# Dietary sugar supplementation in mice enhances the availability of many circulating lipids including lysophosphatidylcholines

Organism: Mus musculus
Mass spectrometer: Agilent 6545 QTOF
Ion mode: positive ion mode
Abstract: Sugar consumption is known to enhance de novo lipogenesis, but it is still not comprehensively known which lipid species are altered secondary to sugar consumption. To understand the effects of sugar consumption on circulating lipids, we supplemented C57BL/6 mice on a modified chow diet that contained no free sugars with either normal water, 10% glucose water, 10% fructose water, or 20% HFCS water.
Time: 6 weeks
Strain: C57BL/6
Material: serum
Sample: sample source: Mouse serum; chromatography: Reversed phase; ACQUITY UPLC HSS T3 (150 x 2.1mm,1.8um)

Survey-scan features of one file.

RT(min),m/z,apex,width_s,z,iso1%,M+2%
24.70,699.6,4.8e2,2,-,-,-
24.70,1001.0,3.9e2,2,-,-,-
24.70,263.2,2.5e2,6,-,-,-
24.71,986.9,1.1e3,5,1,65,-
24.71,948.9,8.7e2,4,1,86,-
24.71,974.9,7.2e2,4,1,73,-
24.71,908.9,5.5e2,4,1,73,-
24.71,895.8,5.5e2,2,-,-,-
24.72,673.6,1.2e3,11,1,48,-
24.72,591.6,6.4e2,4,-,-,-
24.72,942.9,4.9e2,4,1,87,-
24.72,1031.0,4.5e2,17,1,94,-
24.72,1006.0,3.0e2,3,-,-,-
24.72,838.8,7.1e2,3,1,66,-
24.73,239.2,2.9e2,5,-,-,-
24.73,700.4,2.6e2,4,-,-,-
24.74,720.7,5.6e2,9,-,-,-
24.74,151.1,5.1e2,5,-,-,-
24.74,482.4,3.5e2,22,-,-,-
24.74,805.5,2.8e2,5,-,-,-
24.75,258.2,6.2e2,7,-,-,-
24.75,260.2,5.4e2,7,-,-,-
24.75,235.2,5.2e2,7,-,-,-
24.75,738.7,3.8e2,7,-,-,-
24.76,163.1,1.2e3,5,-,-,-
24.76,387.4,8.1e2,7,-,-,-
24.76,992.9,5.8e2,6,-,-,-
24.76,299.3,4.7e2,8,-,-,-
24.76,836.6,3.9e2,14,-,-,-
24.76,150.1,3.5e2,4,-,-,-
24.77,229.2,1.7e3,6,1,25,24
24.77,651.6,1.5e3,6,-,-,-
24.77,187.1,6.7e2,6,-,-,-
24.77,177.2,5.4e2,7,-,-,-
24.77,271.2,4.7e2,8,-,-,-
24.77,391.3,3.3e2,3,-,-,-
24.77,233.2,1.6e3,6,-,-,-
24.77,189.2,1.6e3,7,-,-,-
24.77,247.2,1.5e3,7,1,26,-
24.77,201.2,1.4e3,7,-,-,-
24.77,273.3,1.4e3,6,1,25,-
24.77,219.2,1.3e3,6,-,-,-
24.77,205.2,1.0e3,6,-,-,-
24.77,285.3,7.2e2,6,-,-,-
24.77,221.2,5.8e2,6,-,-,-
24.78,193.2,1.3e3,6,-,-,-
24.78,165.2,9.0e2,6,-,-,-
24.78,151.1,8.2e2,4,-,-,-
24.78,207.2,7.4e2,6,-,-,-
24.78,737.7,6.1e2,6,-,-,-
24.78,159.1,5.8e2,8,-,-,-
24.78,663.5,5.7e2,16,-,-,-
24.79,217.2,1.7e3,7,-,-,-
24.79,179.2,9.7e2,5,-,-,-
24.79,313.3,9.6e2,6,-,-,-
24.79,245.2,8.6e2,8,-,-,-
24.79,261.3,8.0e2,6,-,-,-
24.79,652.6,7.9e2,5,-,-,-
24.79,966.9,7.0e2,5,1,83,-
24.79,1293.2,5.4e2,2,-,-,-
24.79,482.4,3.3e2,5,-,-,-
24.80,396.3,2.9e2,4,-,-,-
24.81,173.1,3.9e2,7,-,-,-
24.82,993.9,6.0e2,8,1,57,-
24.82,515.4,1.0e3,20,1,32,-
24.82,689.6,4.2e2,10,-,-,-
24.83,878.9,4.6e2,4,1,54,-
24.83,239.2,3.9e2,11,-,-,-
24.83,692.6,3.6e2,5,-,-,-
24.84,526.4,3.6e2,6,-,-,-
24.84,904.9,3.2e2,2,-,-,-
24.85,429.4,1.3e3,8,1,43,-
24.85,515.4,9.6e2,2,-,-,-
24.85,1272.2,8.7e2,4,1,98,-
24.85,529.4,4.4e2,27,-,-,-
24.86,283.3,1.7e3,28,-,-,-
24.86,974.9,4.4e2,7,-,-,-
24.87,257.3,3.1e2,6,-,-,-
24.87,1019.0,3.0e2,3,-,-,-
24.87,949.9,4.5e2,5,-,-,-
24.87,792.6,3.5e2,30,-,-,-
24.87,834.8,2.8e2,3,-,-,-
24.88,678.5,2.8e2,7,-,-,-
24.91,284.3,5.8e2,84,-,-,-
24.91,1034.0,3.7e2,2,-,-,-
24.92,944.9,1.3e3,5,1,81,-
24.92,1015.0,7.3e2,6,1,81,-
24.92,923.8,5.0e2,5,-,-,-
24.92,977.0,1.1e3,5,-,-,-
24.92,1004.0,7.1e2,5,-,-,-
24.92,619.6,5.7e2,4,-,-,-
24.93,897.8,5.8e2,5,1,60,-
24.95,978.0,9.9e2,5,-,-,-
24.95,1003.0,9.4e2,6,-,-,-
24.95,684.7,4.0e2,4,-,-,-
24.95,924.8,3.0e2,3,-,-,-
24.96,866.9,5.5e2,5,1,56,-
24.96,593.6,4.7e2,4,-,-,-
24.96,663.5,2.5e2,5,-,-,-
24.96,936.9,4.9e2,5,-,-,-
